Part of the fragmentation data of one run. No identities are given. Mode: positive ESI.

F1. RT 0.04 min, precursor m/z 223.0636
m/z 51.002,18%|60.982,23%|91.058,32%|117.071,30%|165.177,23%|190.943,21%|192.965,35%|209.013,100%

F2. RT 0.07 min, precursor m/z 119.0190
m/z 90.949,37%|91.055,16%|98.934,6%|105.004,100%|108.959,10%

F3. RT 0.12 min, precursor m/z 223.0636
m/z 66.043,17%|150.032,17%|177.154,19%|179.914,17%|209.013,100%

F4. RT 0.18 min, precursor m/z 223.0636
m/z 66.084,71%|91.058,100%|134.975,67%|161.934,66%

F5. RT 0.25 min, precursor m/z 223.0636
m/z 50.261,12%|55.972,15%|60.997,15%|63.346,15%|63.712,15%|65.596,16%|79.691,15%|87.843,13%|116.413,16%|173.519,100%|209.013,73%

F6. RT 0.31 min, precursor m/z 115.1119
m/z 67.977,5%|77.040,5%|81.001,6%|88.951,6%|90.948,11%|91.058,100%|95.017,12%|96.996,10%|105.074,5%

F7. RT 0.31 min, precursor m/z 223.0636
m/z 72.897,26%|73.101,24%|74.019,22%|91.058,32%|136.155,30%|161.063,28%|176.980,25%|178.885,25%|184.202,25%|209.013,100%

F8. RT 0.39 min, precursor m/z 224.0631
m/z 50.223,11%|50.663,11%|53.464,11%|61.750,13%|63.049,12%|84.197,13%|173.516,30%|173.525,100%|201.600,13%|209.013,43%

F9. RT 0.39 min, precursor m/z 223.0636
m/z 51.901,72%|57.892,67%|84.084,66%|91.058,100%|93.918,68%|183.053,70%

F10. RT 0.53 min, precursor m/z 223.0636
m/z 58.066,20%|84.958,19%|84.960,100%|166.893,21%|209.013,92%

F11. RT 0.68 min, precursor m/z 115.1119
m/z 81.001,9%|91.058,100%|95.017,10%|96.996,11%

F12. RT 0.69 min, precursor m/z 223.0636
m/z 50.952,19%|66.883,20%|170.134,27%|209.013,100%

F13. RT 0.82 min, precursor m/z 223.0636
m/z 105.069,42%|116.916,40%|127.040,40%|138.116,47%|189.203,42%|209.012,100%

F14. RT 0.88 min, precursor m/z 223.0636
m/z 99.087,55%|185.844,60%|209.014,100%|217.114,49%

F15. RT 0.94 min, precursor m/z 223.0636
m/z 51.969,23%|145.066,22%|149.024,25%|178.225,21%|209.014,100%

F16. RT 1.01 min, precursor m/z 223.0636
m/z 59.032,20%|59.942,21%|94.071,17%|209.013,100%

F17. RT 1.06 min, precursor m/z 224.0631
m/z 54.984,63%|57.907,57%|104.923,69%|107.075,60%|124.082,62%|161.117,65%|209.013,100%

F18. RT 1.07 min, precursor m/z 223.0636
m/z 72.091,24%|75.920,26%|81.867,27%|86.997,23%|200.913,26%|209.012,100%|221.273,29%

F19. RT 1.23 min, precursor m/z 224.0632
m/z 51.963,90%|53.056,91%|56.974,87%|74.002,78%|90.978,80%|135.882,100%|151.008,88%|217.070,92%

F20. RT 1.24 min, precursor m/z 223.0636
m/z 53.076,23%|74.887,22%|117.071,29%|159.205,24%|209.013,100%

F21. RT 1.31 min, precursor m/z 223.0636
m/z 59.291,19%|59.604,19%|60.640,17%|60.876,19%|92.232,21%|100.216,18%|101.743,16%|104.522,18%|106.455,19%|132.532,19%|136.641,20%|173.521,78%|209.013,100%

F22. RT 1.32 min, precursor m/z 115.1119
m/z 52.895,7%|86.907,6%|89.963,7%|90.948,13%|91.058,100%|92.058,9%|95.017,12%|96.996,13%|108.959,6%

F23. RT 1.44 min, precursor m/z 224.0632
m/z 65.327,14%|79.852,12%|137.439,14%|173.521,100%|209.013,46%

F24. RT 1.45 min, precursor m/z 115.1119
m/z 81.001,8%|90.010,5%|90.948,11%|91.058,100%|95.017,6%|96.996,19%|108.087,4%|108.959,9%

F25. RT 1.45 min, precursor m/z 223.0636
m/z 51.578,22%|53.708,19%|70.394,18%|72.487,17%|83.015,23%|85.420,17%|173.519,58%|173.528,34%|196.810,20%|209.014,100%

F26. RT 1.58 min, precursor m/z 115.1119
m/z 63.004,5%|71.086,4%|78.928,5%|90.949,20%|91.058,100%|93.037,8%|95.017,10%|96.996,9%|100.904,5%|101.878,5%|105.074,6%

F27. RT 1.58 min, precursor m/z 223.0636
m/z 55.934,15%|91.058,27%|209.013,100%|211.934,19%

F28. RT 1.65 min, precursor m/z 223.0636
m/z 69.975,17%|80.072,18%|96.082,18%|166.960,17%|209.013,100%|219.853,20%

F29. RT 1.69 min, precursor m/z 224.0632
m/z 84.937,68%|115.056,71%|134.108,64%|148.075,67%|155.976,66%|206.853,69%|209.013,100%

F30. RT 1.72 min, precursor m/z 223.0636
m/z 80.098,98%|91.058,88%|95.086,88%|96.110,83%|116.945,100%

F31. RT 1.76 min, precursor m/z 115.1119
m/z 62.968,4%|78.925,4%|81.001,8%|85.113,4%|90.948,18%|91.058,100%|92.058,7%|95.017,18%|96.996,17%|108.959,11%|109.007,4%

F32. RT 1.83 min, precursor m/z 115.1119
m/z 53.929,5%|64.081,4%|81.001,7%|90.948,22%|91.058,100%|92.058,8%|93.037,7%|95.017,10%|96.996,10%|97.065,5%

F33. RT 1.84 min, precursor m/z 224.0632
m/z 55.694,10%|86.753,12%|118.891,12%|173.521,100%|187.457,11%|195.704,12%|209.013,15%

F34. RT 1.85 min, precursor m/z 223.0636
m/z 71.920,89%|71.998,87%|101.086,92%|103.882,99%|112.960,99%|117.071,100%|144.035,89%

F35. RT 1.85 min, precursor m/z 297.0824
m/z 94.873,6%|97.017,6%|188.930,6%|228.196,6%|265.022,8%|266.999,52%|283.031,100%

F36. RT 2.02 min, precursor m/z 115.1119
m/z 58.956,4%|63.951,4%|81.001,7%|90.949,20%|91.058,100%|93.037,3%|95.016,13%|96.996,15%

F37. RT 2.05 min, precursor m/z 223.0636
m/z 57.784,16%|62.147,18%|104.617,21%|107.642,17%|119.834,18%|124.418,18%|128.640,18%|166.364,18%|173.521,100%|209.013,67%|217.060,20%

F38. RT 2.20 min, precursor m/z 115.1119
m/z 77.035,5%|81.001,13%|90.949,22%|91.058,100%|93.037,6%|95.017,12%|96.996,8%|105.074,5%|108.959,7%

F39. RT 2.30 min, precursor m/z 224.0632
m/z 54.933,75%|126.836,78%|128.132,62%|131.975,60%|161.812,66%|209.012,100%

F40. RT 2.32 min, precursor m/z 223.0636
m/z 56.912,46%|77.990,52%|86.918,48%|87.971,56%|95.993,45%|209.013,100%

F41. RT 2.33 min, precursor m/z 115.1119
m/z 52.070,4%|70.942,4%|74.107,4%|81.001,7%|90.949,18%|91.058,100%|92.058,5%|92.061,4%|95.017,8%|96.996,17%

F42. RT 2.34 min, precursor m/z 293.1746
m/z 82.077,44%|128.898,46%|137.993,43%|149.018,53%|149.024,100%|179.114,45%|214.052,45%|246.275,41%

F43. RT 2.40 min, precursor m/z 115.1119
m/z 81.001,9%|84.909,4%|88.105,4%|90.949,24%|91.058,100%|92.058,5%|92.061,5%|95.017,9%|96.996,19%|108.959,6%

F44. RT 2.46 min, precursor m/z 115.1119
m/z 56.920,4%|62.931,4%|67.051,5%|81.001,6%|90.949,19%|91.058,100%|92.058,8%|95.017,9%|96.996,20%|108.959,6%

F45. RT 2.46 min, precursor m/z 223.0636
m/z 69.022,17%|72.057,20%|175.955,19%|182.902,18%|209.013,100%

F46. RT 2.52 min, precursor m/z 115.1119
m/z 81.001,6%|87.046,3%|90.948,13%|91.058,100%|93.037,5%|95.017,9%|96.996,17%|108.959,7%

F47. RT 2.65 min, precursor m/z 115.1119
m/z 55.006,5%|78.903,4%|81.001,4%|90.949,26%|91.058,100%|92.057,5%|95.017,6%|96.996,13%|108.959,7%

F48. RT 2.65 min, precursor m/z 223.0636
m/z 58.065,24%|82.992,18%|91.058,23%|209.013,100%|215.140,19%

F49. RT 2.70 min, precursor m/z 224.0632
m/z 53.906,47%|66.054,39%|67.002,45%|88.944,45%|148.122,42%|149.025,52%|155.914,50%|209.013,100%

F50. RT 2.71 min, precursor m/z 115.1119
m/z 89.126,4%|90.949,27%|91.058,100%|92.058,6%|93.037,6%|95.017,16%|96.996,18%|101.914,5%|108.959,6%|112.053,4%

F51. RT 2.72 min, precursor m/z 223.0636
m/z 59.961,96%|155.885,75%|169.934,76%|200.007,88%|209.013,100%

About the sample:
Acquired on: Thermo Fusion
This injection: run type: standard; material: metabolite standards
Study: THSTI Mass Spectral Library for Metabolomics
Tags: metabolomics, standards
